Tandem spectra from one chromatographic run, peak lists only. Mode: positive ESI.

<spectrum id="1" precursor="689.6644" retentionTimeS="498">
<mass_to_charge>345.3376 687.4518 687.4756 389.2434 447.2810 686.4697 411.2623 349.2928 563.3911 349.2726 503.3602 109.0632 326.2760 140.9807 183.1682 181.1284 253.1621 187.1086</mass_to_charge>
<rel_int>100 97 95 46 41 40 39 34 34 32 30 27 26 25 25 24 24 24</rel_int>
</spectrum>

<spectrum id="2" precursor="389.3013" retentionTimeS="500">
<mass_to_charge>389.3021 159.1167 157.0995 135.1138 225.0430 109.0992 163.1453 107.0840 143.0846 281.0511 95.0828 185.1324 145.1042 171.1138 128.0675 227.0473 197.1313 147.1157</mass_to_charge>
<rel_int>100 34 20 15 12 11 10 10 9 9 8 8 7 7 7 7 6 6</rel_int>
</spectrum>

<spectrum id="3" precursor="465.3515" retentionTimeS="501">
<mass_to_charge>465.3535 463.3410 176.0959 155.0050 294.3190 420.3943 168.0763 238.2162 225.0458 431.0573 345.1780 163.1123 120.0873 187.1084 284.1631 158.9743 149.1118 216.0241</mass_to_charge>
<rel_int>100 11 7 7 6 6 6 6 6 6 6 5 5 5 5 5 5 4</rel_int>
</spectrum>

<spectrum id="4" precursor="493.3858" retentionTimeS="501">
<mass_to_charge>493.3880 453.3333 491.3633 209.0724 297.1579 109.0629 215.0996 95.0810 151.1421 223.1688 181.0773 124.0853 212.1422 454.3390 131.0809 172.1187 378.2458 454.3142</mass_to_charge>
<rel_int>100 5 4 4 4 4 4 4 4 4 3 3 3 3 3 3 3 3</rel_int>
</spectrum>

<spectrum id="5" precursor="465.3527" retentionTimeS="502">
<mass_to_charge>465.3477 463.3440 155.0039 281.2376 143.0843 154.0808 262.2559 193.1928 98.9860 407.2772 413.8083 229.1135 161.0622 463.4152 171.0958 187.1178 267.0045 423.3269</mass_to_charge>
<rel_int>100 21 17 14 13 10 8 7 7 7 7 7 6 6 6 5 5 5</rel_int>
</spectrum>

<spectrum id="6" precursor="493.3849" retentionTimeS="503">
<mass_to_charge>493.3799 215.1801 105.0717 112.9960 121.0999 183.1135 179.0986 353.2520 109.0647 476.4373 221.1392 159.0859 252.1795 304.3149 227.1595 175.0984 477.8096 151.0679</mass_to_charge>
<rel_int>100 16 15 15 12 12 11 11 10 10 10 10 9 8 8 8 7 7</rel_int>
</spectrum>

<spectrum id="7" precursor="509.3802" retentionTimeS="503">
<mass_to_charge>509.3782 184.0767 423.3388 393.3093 281.1153 208.1290 283.2564 163.0118 167.0709 464.0191 267.1136 463.7903 229.0110 269.1473 451.2531 479.3182 283.1609 393.2645</mass_to_charge>
<rel_int>100 24 13 12 11 10 10 10 10 9 9 9 8 8 8 7 7 7</rel_int>
</spectrum>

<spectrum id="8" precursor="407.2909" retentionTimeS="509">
<mass_to_charge>155.0093 98.9851 98.9648 194.1004 391.3329 173.1317 237.1262 159.1139 167.0811 199.1482 228.1289 157.0182 299.0975 119.0790 177.1265 255.0902 157.1065 174.0923</mass_to_charge>
<rel_int>100 88 13 12 12 9 9 9 9 9 9 9 9 9 8 8 8 8</rel_int>
</spectrum>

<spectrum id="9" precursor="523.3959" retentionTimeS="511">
<mass_to_charge>523.3958 225.0416 299.0634 281.0536 223.0634 207.0295 226.0417 283.0476 149.0442 301.0594 300.0655 282.0540 227.0356 167.0549 224.0611 344.9814 138.0881 359.0596</mass_to_charge>
<rel_int>100 19 19 17 14 9 7 6 6 5 4 4 4 4 3 3 2 2</rel_int>
</spectrum>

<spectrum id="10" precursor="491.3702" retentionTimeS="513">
<mass_to_charge>491.3703 489.3521 171.1160 366.2071 225.1595 216.0155 138.0224 274.2430 228.0436 133.1558 143.0744 234.0257 340.6786 131.0831 227.1344 105.0696 193.0765 177.0895</mass_to_charge>
<rel_int>100 10 3 2 2 2 2 2 2 2 2 2 2 2 2 2 2 2</rel_int>
</spectrum>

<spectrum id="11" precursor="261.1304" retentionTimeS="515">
<mass_to_charge>261.1277 221.0326 136.0159 198.0363 190.0990 259.1588 192.9547 217.1440 178.0857 206.1098 167.0675</mass_to_charge>
<rel_int>100 8 7 7 7 6 6 6 5 5 3</rel_int>
</spectrum>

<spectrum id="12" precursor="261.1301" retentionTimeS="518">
<mass_to_charge>261.1313 95.0835 228.0984 161.1178 134.0938 185.1042 219.1457 167.9781 232.8671 228.8890 159.0555 137.1806</mass_to_charge>
<rel_int>100 12 12 11 11 9 9 7 7 7 6 5</rel_int>
</spectrum>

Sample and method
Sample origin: Oculina patagonica
Acquired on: maXis
Setting: 28 °C
Method: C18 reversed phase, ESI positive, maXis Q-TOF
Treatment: coral with the two vibrios in the same membrane
Material: coral tissue
Study: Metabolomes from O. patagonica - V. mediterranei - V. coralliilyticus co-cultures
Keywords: Coral, vibrio, Coral bleaching
